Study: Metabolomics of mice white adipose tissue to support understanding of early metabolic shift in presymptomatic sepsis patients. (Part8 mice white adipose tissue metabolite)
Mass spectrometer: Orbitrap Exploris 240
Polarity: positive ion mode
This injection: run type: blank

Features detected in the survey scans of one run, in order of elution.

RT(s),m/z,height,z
844,320.316,7.8e4,-
844,193.159,6.5e4,-
844,67.054,6.1e4,-
844,551.345,5.7e4,-
844,330.009,4.2e4,-
844,543.842,7.8e4,-
844,434.852,7.0e4,-
844,85.101,6.3e4,-
844,454.767,6.0e4,-
844,134.996,5.3e4,-
844,88.087,5.2e4,-
845,303.289,2.6e5,-
845,788.609,9.9e4,-
845,568.442,7.5e4,-
845,521.772,6.5e4,-
845,700.261,6.0e4,-
845,180.102,5.0e4,-
845,148.097,4.9e4,-
846,408.368,2.0e5,-
846,391.342,1.1e5,-
846,804.491,8.9e4,-
846,719.703,7.8e4,-
846,601.374,7.1e4,-
846,471.796,7.1e4,-
846,848.516,5.5e4,-
846,196.126,7.5e4,-
846,313.178,7.2e4,-
846,246.243,6.2e4,-
846,157.085,5.9e4,-
846,257.247,5.9e4,-
846,207.174,5.4e4,-
846,209.138,5.3e4,-
846,393.297,5.2e4,-
847,518.369,1.1e5,-
847,135.102,6.5e4,-
847,332.290,6.0e4,-
848,268.227,6.6e4,-
848,241.204,6.1e4,-
848,614.484,5.6e4,-
848,364.342,1.6e5,-
848,549.507,8.8e4,-
848,350.327,8.6e4,-
848,420.405,7.3e4,-
848,246.178,6.6e4,-
848,154.123,6.2e4,-
848,672.411,4.8e4,-
849,609.881,6.3e4,-
849,158.118,5.9e4,-
849,142.123,5.0e4,-
850,297.279,1.8e5,-
850,347.316,1.7e5,-
850,272.258,7.1e4,-
850,160.982,6.7e4,-
850,121.954,6.2e4,-
850,265.253,6.0e4,-
850,304.942,5.7e4,-
850,319.284,5.7e4,-
850,518.812,5.7e4,-
850,88.087,5.3e4,-
850,455.288,5.1e4,-
850,524.415,8.4e4,-
850,331.889,7.3e4,-
850,237.221,6.4e4,-
850,119.086,6.2e4,-
850,573.358,5.7e4,-
851,467.301,9.7e4,-
851,716.437,7.1e4,-
851,213.160,6.9e4,-
851,153.127,6.7e4,-
851,326.147,6.3e4,-
851,691.350,6.0e4,-
851,89.964,6.0e4,-
851,700.427,5.9e4,-
851,744.454,5.9e4,-
851,129.048,5.9e4,-
851,241.143,5.2e4,-
851,397.272,5.1e4,-
852,632.277,2.5e5,-
852,369.384,7.9e4,-
852,503.799,7.3e4,-
852,97.101,6.1e4,-
852,380.301,6.0e4,-
852,187.096,6.5e4,-
852,203.107,5.3e4,-
853,448.350,6.5e4,-
853,522.753,6.2e4,-
853,431.777,6.1e4,-
853,135.080,6.1e4,-
853,336.326,4.7e4,-
854,337.272,9.0e4,-
854,139.075,8.0e4,-
854,595.371,7.2e4,-
854,543.842,7.1e4,-
854,571.429,6.2e4,-
854,73.969,6.1e4,-
854,384.838,5.9e4,-
854,174.992,5.6e4,-
854,554.410,8.7e4,-
854,135.117,8.3e4,-
854,199.133,7.4e4,-
854,185.154,7.1e4,-
854,152.107,5.4e4,-
855,184.144,7.0e4,-
855,168.102,6.7e4,-
855,195.101,6.7e4,-
856,653.406,8.1e4,-
856,684.203,6.9e4,-
856,103.050,6.0e4,-
856,200.165,5.9e4,-
856,540.447,5.6e4,-
856,93.070,5.3e4,-
856,670.233,2.5e5,-
856,153.127,7.5e4,-
856,760.463,6.9e4,-
856,230.183,5.0e4,-
856,182.118,4.8e4,-
857,521.829,8.6e4,-
857,193.122,8.3e4,-
857,521.773,7.5e4,-
857,701.410,7.2e4,-
857,330.009,5.6e4,-
857,241.180,5.6e4,-
857,577.367,5.5e4,-
858,87.077,2.5e5,-
858,548.452,1.9e5,-
858,587.868,7.5e4,-
858,87.086,6.4e4,-
858,239.127,5.3e4,-
858,343.296,6.7e4,-
858,522.597,6.1e4,-
858,88.022,5.8e4,-
859,477.301,9.9e4,-
859,103.075,7.4e4,-
859,614.484,6.5e4,-
860,337.932,5.5e4,-
860,111.055,5.2e4,-
860,129.091,4.8e4,-
860,207.174,6.9e4,-
860,348.311,6.3e4,-
860,336.326,5.0e4,-
861,457.329,8.0e4,-
861,471.796,7.1e4,-
861,215.126,6.9e4,-
861,133.959,5.4e4,-
862,521.773,6.3e4,-
862,143.107,6.1e4,-
862,675.419,5.9e4,-
862,514.789,5.4e4,-
862,67.054,5.3e4,-
862,163.075,8.3e4,-
862,417.337,7.0e4,-
862,804.489,6.7e4,-
862,233.175,5.3e4,-
863,633.280,7.4e4,-
863,135.102,6.5e4,-
863,276.225,5.0e4,-
864,551.345,6.5e4,-
864,133.962,5.6e4,-
864,104.071,5.6e4,-
864,553.116,9.6e4,-
864,287.149,8.2e4,-
864,549.455,7.2e4,-
864,700.261,7.0e4,-
865,359.243,1.0e5,-
865,315.253,7.0e4,-
865,313.178,6.7e4,-
865,282.204,6.0e4,-
865,341.268,9.2e4,-
865,97.101,7.8e4,-
865,326.147,7.3e4,-
865,684.203,7.1e4,-
865,279.232,6.8e4,-
865,230.183,6.6e4,-
865,158.118,6.2e4,-
865,285.206,6.1e4,-
865,288.290,5.8e4,-
865,456.441,5.4e4,-
865,440.267,5.0e4,-
866,117.018,8.5e4,-
866,407.186,7.8e4,-
866,647.559,7.3e4,-
866,125.032,6.9e4,-
866,125.107,6.0e4,-
866,210.110,6.0e4,-
866,518.812,6.0e4,-
866,444.254,5.9e4,-
866,202.144,5.3e4,-
867,229.143,9.8e4,-
867,631.393,7.8e4,-
867,287.269,7.0e4,-
867,380.337,7.0e4,-
867,506.192,6.8e4,-
867,129.048,6.7e4,-
867,130.123,5.6e4,-
867,215.164,5.3e4,-
867,503.799,5.1e4,-
867,203.107,4.9e4,-
868,323.916,8.2e4,-
868,439.379,8.1e4,-
868,206.988,7.9e4,-
